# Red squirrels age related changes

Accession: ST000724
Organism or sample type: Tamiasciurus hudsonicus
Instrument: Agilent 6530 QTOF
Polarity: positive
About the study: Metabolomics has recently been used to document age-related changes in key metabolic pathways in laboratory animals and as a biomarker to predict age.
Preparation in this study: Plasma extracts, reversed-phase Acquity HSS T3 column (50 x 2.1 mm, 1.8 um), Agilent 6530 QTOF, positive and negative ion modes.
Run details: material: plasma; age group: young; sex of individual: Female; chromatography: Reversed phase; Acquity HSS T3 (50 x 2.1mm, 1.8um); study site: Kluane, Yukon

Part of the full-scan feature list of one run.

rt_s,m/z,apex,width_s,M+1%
1709,141.959,1.4e4,97,-
1709,847.588,2.8e3,8,62
1709,393.298,3.2e3,96,-
1710,636.630,1.1e4,8,53
1710,618.620,7.0e3,8,47
1710,619.620,3.1e3,8,-
1710,931.782,5.1e3,52,-
1710,865.709,2.6e3,16,-
1711,143.031,4.0e3,97,-
1712,290.929,2.4e3,10,-
1712,939.758,9.2e3,27,-
1712,74.097,4.1e3,97,-
1712,669.562,3.1e3,13,-
1712,367.335,2.5e3,29,-
1713,844.683,3.9e3,9,69
1713,940.782,3.1e3,13,51
1714,671.575,9.0e3,45,51
1714,829.706,3.0e3,8,-
1715,932.789,5.7e3,33,-
1715,929.775,4.5e3,38,-
1715,933.773,4.2e3,53,-
1715,897.751,4.0e3,34,-
1715,921.749,8.4e3,11,-
1715,953.760,3.5e3,75,-
1715,954.797,2.8e3,13,-
1716,927.078,1.2e4,26,-
1716,702.734,6.5e3,9,-
1716,954.029,4.0e3,69,-
1716,688.745,3.2e3,20,-
1716,695.755,3.2e3,55,-
1716,829.931,2.8e3,10,-
1716,956.045,2.5e3,5,-
1716,935.050,2.4e3,38,-
1718,909.028,1.1e4,42,36
1718,913.053,4.8e3,32,68
1718,143.035,3.8e3,5,-
1718,917.993,2.6e3,5,-
1719,941.048,3.1e3,20,-
1719,877.021,2.7e3,10,-
1719,931.052,4.2e3,15,-
1719,603.682,2.8e3,29,48
1719,955.063,2.6e3,9,-
1719,188.995,2.4e3,28,-
1719,962.047,2.3e3,14,-
1720,305.068,3.0e3,6,-
1720,215.011,2.5e3,6,-
1721,923.269,2.5e3,6,-
1721,898.004,4.4e3,55,-
1721,961.093,2.8e3,34,-
1721,147.961,2.3e3,8,-
1722,956.036,2.6e3,8,-
1722,767.819,2.5e3,17,64
1722,916.982,4.6e3,9,-
1722,865.954,2.6e3,31,-
1722,185.128,2.4e3,3,-
1723,929.075,4.7e3,10,-
1724,659.691,4.5e3,11,51
1724,934.047,5.0e3,40,-
1724,877.008,2.5e3,12,-
1725,817.930,3.0e3,12,55
1726,370.425,2.9e3,83,-
1727,672.750,6.7e3,51,-
1730,673.757,3.2e3,49,-
1730,139.986,2.4e3,26,-
1732,683.745,2.4e3,18,-
1732,147.961,2.4e3,14,-
1735,215.011,2.9e3,46,-
1736,829.938,5.7e3,15,56
1737,876.992,2.5e3,14,-
1737,629.706,2.3e3,7,58
1739,941.038,3.1e3,40,56
1739,878.977,2.3e3,7,-
1741,290.974,2.4e3,31,-
1745,931.053,3.7e3,14,-
1750,915.972,6.8e3,56,-
1750,923.261,3.7e3,40,40
1751,895.986,1.0e4,47,73
1751,916.996,5.1e3,47,-
1751,894.953,3.8e3,14,-
1754,919.007,3.1e3,17,-
1757,890.980,3.0e3,58,-
1757,953.034,2.7e3,53,-
1758,185.129,2.7e3,8,-
1759,185.124,2.4e3,3,-
1759,935.017,3.2e3,6,-
1759,893.966,2.9e3,33,-
1760,870.941,7.3e3,14,62
1761,889.969,4.8e3,60,-
1763,629.706,4.7e3,11,-
1763,167.079,3.6e3,63,-
1764,878.979,3.1e3,36,-
1764,875.953,5.5e3,41,-
1765,715.805,3.2e3,59,-
1766,185.126,2.8e3,12,-
1767,910.991,4.3e3,34,-
1767,957.042,2.4e3,10,-
1769,909.990,7.2e3,46,-
1770,305.069,3.2e3,8,-
1770,934.998,5.3e3,21,-
1774,632.791,6.9e3,10,-
